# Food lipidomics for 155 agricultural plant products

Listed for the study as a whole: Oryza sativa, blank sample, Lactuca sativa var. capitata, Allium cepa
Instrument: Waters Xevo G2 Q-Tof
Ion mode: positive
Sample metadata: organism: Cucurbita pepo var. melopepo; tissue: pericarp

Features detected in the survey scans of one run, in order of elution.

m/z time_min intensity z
265.138 1.49 5.1e2 -
155.973 1.49 4.7e2 -
391.277 1.49 3.9e2 -
553.275 1.49 2.8e2 -
383.257 1.49 5.3e2 -
599.406 1.49 4.5e2 -
269.191 1.49 2.6e2 -
261.221 1.50 1.0e3 -
498.311 1.50 4.9e2 -
149.027 1.50 4.8e2 -
118.086 1.50 2.9e2 -
1225.170 1.50 2.5e2 -
190.957 1.50 9.6e2 -
149.022 1.50 4.6e2 -
423.308 1.50 4.5e2 -
538.314 1.51 5.4e2 -
207.161 1.51 2.7e2 -
243.210 1.51 2.4e2 -
497.308 1.51 1.3e3 -
319.307 1.51 7.8e2 -
601.417 1.51 5.6e2 1
199.174 1.52 2.8e2 -
170.131 1.52 7.4e2 -
336.260 1.52 2.5e2 -
538.301 1.52 3.3e2 -
515.317 1.52 2.9e2 -
171.146 1.52 2.9e2 -
334.960 1.53 3.8e2 -
147.932 1.54 1.3e3 -
261.226 1.54 6.8e2 -
333.969 1.54 3.4e2 -
601.448 1.54 2.4e2 -
190.960 1.54 7.4e2 -
301.220 1.55 3.3e2 -
317.290 1.55 2.7e2 -
601.418 1.55 1.2e3 -
144.982 1.55 4.6e2 -
423.300 1.55 2.7e2 -
146.982 1.55 2.5e2 -
584.415 1.57 4.5e2 -
